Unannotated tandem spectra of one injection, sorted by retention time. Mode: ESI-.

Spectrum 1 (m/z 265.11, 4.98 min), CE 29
-----
247.00 [999]
143.00 [268]
96.95 [35]
203.03 [28]
-----

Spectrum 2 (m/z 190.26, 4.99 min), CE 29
-----
190.14 [999]
189.11 [78]
-----

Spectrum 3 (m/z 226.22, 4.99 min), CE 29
-----
209.02 [999]
208.09 [881]
198.12 [280]
210.11 [103]
181.04 [98]
199.14 [35]
-----

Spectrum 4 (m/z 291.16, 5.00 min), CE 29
-----
273.09 [999]
164.99 [335]
247.23 [318]
274.15 [205]
248.29 [46]
166.04 [32]
-----

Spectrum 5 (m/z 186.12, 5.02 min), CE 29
-----
166.88 [999]
167.92 [653]
165.91 [476]
147.88 [474]
146.90 [454]
123.86 [437]
124.95 [401]
92.82 [239]
91.78 [224]
140.94 [221]
115.56 [209]
146.09 [170]
186.19 [160]
121.83 [154]
-----

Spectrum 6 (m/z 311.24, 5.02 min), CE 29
-----
293.15 [999]
170.96 [962]
200.97 [536]
292.16 [458]
275.14 [416]
294.22 [168]
185.10 [98]
171.99 [90]
276.24 [71]
183.10 [59]
202.05 [57]
155.05 [47]
213.06 [39]
195.11 [37]
-----

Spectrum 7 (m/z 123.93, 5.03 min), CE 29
-----
123.87 [999]
79.69 [320]
61.80 [303]
90.77 [134]
105.01 [120]
59.76 [55]
80.91 [48]
92.85 [46]
103.91 [29]
92.05 [22]
-----

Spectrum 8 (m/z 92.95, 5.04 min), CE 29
-----
92.78 [999]
73.91 [2]
72.03 [1]
72.98 [1]
90.05 [1]
-----

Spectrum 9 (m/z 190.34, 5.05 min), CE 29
-----
190.13 [999]
176.03 [22]
173.08 [17]
146.89 [8]
145.88 [6]
-----

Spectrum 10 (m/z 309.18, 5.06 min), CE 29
-----
291.20 [999]
187.00 [436]
209.17 [385]
263.12 [122]
245.14 [104]
292.15 [103]
265.12 [50]
264.14 [44]
262.17 [43]
290.15 [32]
247.29 [31]
141.06 [27]
188.11 [24]
-----

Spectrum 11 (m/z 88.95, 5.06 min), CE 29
-----
88.70 [999]
58.90 [1]
-----

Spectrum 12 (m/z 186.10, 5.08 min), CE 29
-----
166.92 [999]
167.96 [672]
165.97 [521]
147.95 [499]
146.96 [442]
123.87 [386]
125.01 [304]
122.91 [244]
90.79 [226]
91.81 [222]
92.82 [191]
141.00 [185]
121.94 [164]
115.83 [135]
-----

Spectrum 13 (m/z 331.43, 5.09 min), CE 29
-----
313.34 [999]
331.27 [258]
314.30 [243]
-----

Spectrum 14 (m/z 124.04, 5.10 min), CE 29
-----
123.81 [999]
61.65 [579]
79.63 [267]
90.79 [154]
96.84 [86]
59.64 [77]
104.79 [76]
80.73 [39]
104.07 [27]
93.12 [22]
91.91 [19]
78.89 [18]
-----

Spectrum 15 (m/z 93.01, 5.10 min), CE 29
-----
92.88 [999]
92.23 [274]
-----

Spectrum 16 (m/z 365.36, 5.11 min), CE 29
-----
347.31 [999]
348.37 [190]
321.24 [29]
-----

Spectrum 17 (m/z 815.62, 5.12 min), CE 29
-----
537.31 [999]
559.32 [934]
560.39 [213]
538.39 [210]
577.43 [28]
-----

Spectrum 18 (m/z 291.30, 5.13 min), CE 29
-----
184.95 [999]
273.07 [486]
247.05 [197]
197.06 [140]
171.04 [114]
274.18 [92]
186.02 [87]
209.10 [74]
124.95 [67]
289.29 [62]
193.06 [57]
275.12 [46]
126.91 [32]
248.14 [31]
-----

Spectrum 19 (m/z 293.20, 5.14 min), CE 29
-----
275.22 [999]
171.00 [245]
185.05 [62]
-----

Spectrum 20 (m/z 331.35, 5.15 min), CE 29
-----
313.37 [999]
331.29 [240]
314.36 [207]
-----

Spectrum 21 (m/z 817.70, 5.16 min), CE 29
-----
537.34 [999]
561.36 [631]
538.41 [457]
560.32 [354]
559.33 [338]
562.39 [137]
539.37 [112]
815.77 [55]
579.47 [25]
555.33 [22]
-----

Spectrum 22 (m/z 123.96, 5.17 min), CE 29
-----
123.85 [999]
79.60 [291]
61.71 [202]
90.76 [188]
104.71 [84]
59.70 [41]
96.90 [41]
81.08 [15]
94.87 [13]
108.97 [11]
106.98 [8]
120.84 [7]
-----

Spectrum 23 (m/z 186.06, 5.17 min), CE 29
-----
166.87 [999]
167.99 [653]
147.98 [547]
146.80 [511]
165.98 [482]
123.75 [408]
124.96 [405]
91.93 [336]
92.91 [272]
145.83 [270]
121.66 [209]
90.87 [205]
115.88 [193]
122.83 [188]
-----

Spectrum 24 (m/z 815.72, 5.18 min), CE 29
-----
537.33 [999]
559.34 [976]
560.32 [274]
538.28 [260]
577.48 [28]
555.42 [25]
277.19 [23]
-----

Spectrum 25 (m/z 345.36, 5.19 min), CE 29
-----
313.35 [999]
331.36 [269]
314.34 [177]
332.35 [64]
327.32 [34]
-----

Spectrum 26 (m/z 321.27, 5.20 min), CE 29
-----
303.13 [999]
277.16 [184]
263.12 [64]
165.02 [62]
285.25 [31]
207.07 [26]
96.95 [25]
149.00 [22]
-----

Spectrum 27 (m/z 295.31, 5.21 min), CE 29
-----
277.24 [999]
171.05 [474]
195.00 [167]
278.26 [136]
179.07 [130]
251.21 [66]
295.20 [56]
209.87 [44]
172.09 [42]
276.25 [41]
186.11 [34]
185.07 [30]
181.03 [25]
-----

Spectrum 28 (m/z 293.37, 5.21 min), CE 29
-----
185.08 [999]
196.99 [389]
275.16 [282]
235.97 [177]
249.24 [120]
186.02 [94]
148.95 [91]
208.99 [65]
124.93 [65]
221.11 [54]
141.03 [40]
197.99 [37]
276.25 [35]
223.13 [34]
-----

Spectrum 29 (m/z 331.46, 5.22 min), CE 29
-----
313.23 [999]
314.26 [252]
331.20 [248]
299.33 [34]
-----

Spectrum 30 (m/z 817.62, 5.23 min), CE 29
-----
537.29 [999]
559.30 [701]
561.32 [388]
538.39 [307]
560.26 [242]
815.68 [148]
562.37 [97]
539.32 [60]
555.46 [33]
-----

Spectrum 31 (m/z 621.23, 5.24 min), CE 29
-----
537.15 [999]
551.08 [114]
579.11 [103]
561.29 [52]
519.19 [33]
477.10 [30]
533.11 [22]
-----

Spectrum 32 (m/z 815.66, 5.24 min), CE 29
-----
559.31 [999]
537.40 [986]
560.35 [270]
538.33 [244]
555.30 [22]
577.38 [21]
-----

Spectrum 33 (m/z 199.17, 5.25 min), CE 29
-----
199.09 [999]
181.01 [19]
-----

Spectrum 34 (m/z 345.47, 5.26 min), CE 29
-----
313.24 [999]
331.23 [284]
314.23 [235]
332.31 [75]
327.27 [34]
-----

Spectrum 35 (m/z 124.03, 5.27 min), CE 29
-----
123.76 [999]
61.82 [258]
79.52 [248]
90.77 [229]
104.91 [55]
59.71 [43]
76.94 [21]
91.87 [20]
59.05 [9]
103.95 [9]
107.97 [7]
-----

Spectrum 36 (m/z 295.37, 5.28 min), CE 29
-----
251.19 [999]
277.20 [743]
155.02 [487]
170.90 [302]
150.92 [191]
252.29 [175]
278.24 [141]
139.00 [121]
124.84 [114]
184.98 [111]
141.00 [93]
237.07 [63]
136.96 [57]
235.19 [51]
-----

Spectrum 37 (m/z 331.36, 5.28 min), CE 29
-----
313.29 [999]
331.27 [249]
314.25 [227]
-----

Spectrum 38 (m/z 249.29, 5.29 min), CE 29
-----
205.16 [999]
231.06 [181]
247.24 [108]
206.21 [77]
151.06 [52]
229.02 [29]
232.11 [24]
-----

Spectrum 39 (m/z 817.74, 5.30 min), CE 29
-----
537.31 [999]
561.28 [731]
560.35 [649]
538.36 [577]
559.31 [562]
539.41 [184]
562.49 [166]
815.65 [71]
540.46 [27]
-----

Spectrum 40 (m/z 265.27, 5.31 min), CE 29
-----
96.74 [999]
265.03 [42]
221.06 [34]
-----

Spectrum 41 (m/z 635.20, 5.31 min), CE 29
-----
551.00 [999]
593.18 [58]
467.13 [45]
533.01 [29]
491.16 [29]
574.99 [27]
449.20 [22]
-----

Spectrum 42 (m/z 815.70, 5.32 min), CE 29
-----
559.36 [999]
537.38 [664]
560.42 [252]
538.50 [176]
555.32 [25]
-----

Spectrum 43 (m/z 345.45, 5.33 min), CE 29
-----
313.30 [999]
331.29 [272]
314.27 [228]
332.25 [66]
327.27 [25]
-----

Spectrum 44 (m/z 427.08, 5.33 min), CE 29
-----
213.13 [999]
-----

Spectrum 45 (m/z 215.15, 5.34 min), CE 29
-----
215.05 [999]
196.05 [46]
-----

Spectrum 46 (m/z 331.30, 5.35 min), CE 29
-----
313.32 [999]
331.27 [246]
314.28 [229]
-----

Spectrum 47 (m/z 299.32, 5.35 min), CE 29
-----
280.16 [999]
281.15 [691]
171.98 [519]
253.26 [445]
170.99 [370]
282.20 [188]
299.27 [180]
254.27 [175]
283.10 [131]
155.10 [94]
296.45 [79]
279.09 [78]
227.29 [69]
297.24 [67]
-----

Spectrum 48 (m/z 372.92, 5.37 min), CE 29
-----
311.16 [999]
341.36 [792]
359.35 [173]
354.33 [128]
355.26 [86]
331.32 [66]
329.15 [66]
357.22 [60]
342.39 [43]
283.08 [36]
373.31 [26]
241.00 [21]
356.31 [20]
330.12 [20]
-----

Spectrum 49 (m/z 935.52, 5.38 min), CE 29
-----
657.24 [999]
379.14 [468]
675.26 [344]
397.17 [295]
277.29 [241]
415.17 [37]
565.40 [26]
286.91 [25]
-----

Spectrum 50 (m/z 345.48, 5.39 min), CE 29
-----
313.32 [999]
331.34 [280]
314.28 [222]
332.38 [79]
-----

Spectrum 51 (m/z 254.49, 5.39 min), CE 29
-----
254.30 [999]
234.34 [176]
235.27 [40]
233.26 [33]
237.39 [15]
236.18 [11]
-----

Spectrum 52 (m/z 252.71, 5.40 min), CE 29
-----
252.40 [999]
233.35 [958]
232.25 [140]
234.20 [96]
222.36 [60]
209.24 [57]
204.11 [52]
160.68 [27]
236.74 [22]
189.08 [20]
-----

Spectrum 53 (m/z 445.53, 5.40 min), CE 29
-----
313.23 [999]
415.45 [369]
314.25 [211]
331.31 [190]
427.38 [137]
416.44 [133]
191.04 [104]
295.28 [48]
428.34 [46]
332.25 [44]
-----

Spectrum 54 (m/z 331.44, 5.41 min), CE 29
-----
313.29 [999]
331.29 [258]
314.30 [246]
-----

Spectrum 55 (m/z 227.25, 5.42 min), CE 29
-----
227.16 [999]
209.22 [55]
208.19 [24]
198.12 [14]
210.16 [13]
183.14 [8]
211.08 [6]
-----

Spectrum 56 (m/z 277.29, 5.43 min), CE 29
-----
233.07 [999]
259.04 [622]
275.36 [368]
234.17 [220]
260.14 [128]
179.10 [58]
257.17 [39]
190.91 [27]
231.15 [23]
205.14 [21]
-----

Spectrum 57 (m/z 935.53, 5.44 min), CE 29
-----
657.17 [999]
379.21 [488]
675.15 [329]
397.19 [316]
277.15 [244]
415.17 [33]
565.40 [29]
305.12 [24]
287.12 [22]
-----

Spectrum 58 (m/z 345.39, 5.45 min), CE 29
-----
313.28 [999]
331.28 [290]
314.27 [218]
332.24 [70]
-----

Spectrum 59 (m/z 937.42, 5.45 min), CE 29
-----
657.25 [999]
379.11 [410]
675.33 [272]
397.18 [232]
658.24 [215]
277.25 [178]
676.39 [68]
380.15 [48]
415.28 [25]
565.42 [25]
287.06 [24]
278.38 [21]
-----

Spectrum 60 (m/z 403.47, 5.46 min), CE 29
-----
387.33 [999]
313.24 [788]
388.32 [313]
314.26 [183]
331.29 [165]
148.87 [110]
332.32 [38]
385.27 [27]
-----

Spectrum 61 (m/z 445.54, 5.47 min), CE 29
-----
313.26 [999]
415.41 [388]
314.21 [201]
331.33 [184]
427.40 [137]
416.39 [136]
191.01 [115]
428.37 [50]
295.22 [45]
332.28 [43]
-----

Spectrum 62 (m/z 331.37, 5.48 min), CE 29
-----
313.25 [999]
331.32 [264]
314.25 [236]
-----

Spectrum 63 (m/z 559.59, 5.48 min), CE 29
-----
427.40 [999]
428.41 [327]
-----

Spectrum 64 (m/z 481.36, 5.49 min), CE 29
-----
409.38 [999]
410.37 [108]
425.37 [27]
-----

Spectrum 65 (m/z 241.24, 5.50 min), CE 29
-----
241.08 [999]
225.09 [844]
181.02 [511]
223.07 [109]
224.02 [98]
222.22 [49]
196.95 [49]
198.03 [26]
-----

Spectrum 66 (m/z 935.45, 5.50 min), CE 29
-----
657.24 [999]
379.14 [455]
675.17 [330]
397.16 [289]
277.30 [222]
415.31 [50]
565.27 [38]
305.18 [27]
287.13 [22]
-----

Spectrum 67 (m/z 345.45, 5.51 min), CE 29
-----
313.17 [999]
331.25 [265]
314.19 [227]
332.26 [74]
-----

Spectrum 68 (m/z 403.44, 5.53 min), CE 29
-----
387.37 [999]
313.25 [762]
388.37 [305]
314.35 [172]
331.29 [155]
149.01 [120]
332.30 [30]
385.32 [22]
-----

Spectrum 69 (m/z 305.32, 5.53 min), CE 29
-----
287.25 [999]
-----

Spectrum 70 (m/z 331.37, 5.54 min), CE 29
-----
313.26 [999]
331.31 [243]
314.26 [214]
-----

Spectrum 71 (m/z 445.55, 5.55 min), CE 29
-----
313.30 [999]
415.29 [387]
314.34 [216]
331.30 [193]
427.46 [156]
416.43 [131]
190.86 [122]
428.59 [58]
295.28 [57]
332.31 [50]
-----

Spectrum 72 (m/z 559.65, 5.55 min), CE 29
-----
427.45 [999]
428.49 [327]
-----

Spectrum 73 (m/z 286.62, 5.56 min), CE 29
-----
239.27 [999]
286.41 [273]
240.26 [240]
266.62 [171]
267.89 [162]
269.22 [102]
265.37 [97]
149.03 [63]
199.03 [41]
242.14 [27]
253.18 [26]
158.89 [24]
271.09 [23]
231.22 [22]
-----

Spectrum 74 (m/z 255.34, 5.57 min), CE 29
-----
255.22 [999]
237.26 [82]
211.17 [10]
238.22 [8]
-----

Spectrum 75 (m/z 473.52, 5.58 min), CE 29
-----
473.32 [999]
458.44 [145]
205.03 [123]
457.42 [103]
459.42 [39]
267.07 [36]
206.08 [28]
443.27 [19]
444.28 [11]
268.10 [8]
-----

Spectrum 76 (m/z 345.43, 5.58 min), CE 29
-----
313.34 [999]
331.32 [277]
314.31 [236]
332.42 [78]
-----

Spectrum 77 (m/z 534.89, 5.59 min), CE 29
-----
473.51 [999]
403.36 [725]
235.00 [548]
517.49 [539]
255.16 [501]
299.23 [434]
491.60 [297]
402.64 [219]
467.73 [176]
535.28 [171]
391.48 [167]
519.48 [165]
507.47 [154]
444.38 [152]
-----

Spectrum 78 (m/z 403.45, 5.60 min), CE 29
-----
387.35 [999]
313.39 [787]
388.30 [307]
331.38 [180]
314.35 [138]
148.89 [115]
332.37 [42]
385.39 [27]
-----

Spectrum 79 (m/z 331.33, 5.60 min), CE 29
-----
313.22 [999]
331.23 [249]
314.22 [241]
-----

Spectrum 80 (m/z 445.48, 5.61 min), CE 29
-----
313.33 [999]
415.46 [386]
314.23 [203]
331.35 [190]
427.32 [139]
191.07 [134]
416.47 [124]
428.42 [60]
295.26 [54]
332.38 [36]
-----

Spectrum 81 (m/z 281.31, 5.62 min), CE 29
-----
263.25 [999]
281.25 [838]
264.27 [249]
236.94 [94]
265.20 [75]
262.13 [68]
224.03 [54]
245.31 [38]
180.91 [32]
207.93 [28]
150.15 [20]
-----

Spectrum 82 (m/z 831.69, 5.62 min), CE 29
-----
699.77 [999]
741.85 [948]
553.42 [653]
391.15 [354]
700.81 [338]
742.83 [321]
255.14 [244]
575.40 [155]
554.53 [117]
571.36 [108]
241.07 [99]
296.95 [85]
277.26 [79]
413.36 [65]
-----

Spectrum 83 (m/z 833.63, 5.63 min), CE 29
-----
553.41 [999]
699.64 [579]
391.22 [516]
741.74 [492]
255.13 [382]
742.77 [323]
700.72 [322]
554.39 [213]
571.45 [199]
241.02 [145]
577.46 [143]
743.78 [136]
701.66 [127]
296.99 [117]
-----

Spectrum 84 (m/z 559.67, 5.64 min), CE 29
-----
427.42 [999]
428.46 [325]
-----

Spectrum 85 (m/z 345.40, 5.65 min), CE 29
-----
313.31 [999]
331.28 [261]
314.34 [217]
332.40 [71]
-----

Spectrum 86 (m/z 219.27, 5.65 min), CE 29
-----
219.09 [999]
132.83 [246]
147.98 [122]
133.94 [117]
146.91 [76]
190.09 [40]
175.95 [19]
189.10 [18]
162.05 [18]
134.92 [18]
149.04 [16]
203.06 [16]
205.14 [13]
203.96 [9]
-----

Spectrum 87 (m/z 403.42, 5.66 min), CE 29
-----
387.33 [999]
313.28 [805]
388.31 [305]
314.28 [174]
331.28 [151]
148.76 [109]
332.23 [40]
385.34 [28]
-----

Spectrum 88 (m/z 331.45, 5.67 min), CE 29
-----
313.39 [999]
331.33 [252]
314.36 [212]
-----

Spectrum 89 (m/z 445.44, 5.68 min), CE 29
-----
313.29 [999]
415.41 [386]
314.23 [209]
331.29 [183]
427.35 [142]
416.48 [121]
191.03 [113]
428.44 [54]
295.28 [53]
332.27 [45]
-----

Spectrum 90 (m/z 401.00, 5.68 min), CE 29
-----
283.17 [999]
383.46 [661]
357.31 [393]
311.28 [368]
269.28 [320]
384.48 [280]
400.69 [275]
356.37 [232]
358.31 [212]
382.45 [190]
381.24 [189]
337.20 [171]
368.18 [155]
371.23 [151]
-----

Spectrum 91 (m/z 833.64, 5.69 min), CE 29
-----
553.46 [999]
699.72 [653]
741.83 [613]
391.29 [596]
700.70 [427]
255.21 [396]
742.86 [362]
571.37 [224]
577.46 [218]
554.42 [188]
743.78 [171]
279.10 [168]
701.69 [157]
241.11 [147]
-----

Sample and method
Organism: Nicotiana tabacum
Method: LC-MS negative ion mode, Thermo LTQ
Material: leaf
Strain: White Burley
Dataset: M-CMV infected Nicotiana tabacum
Repository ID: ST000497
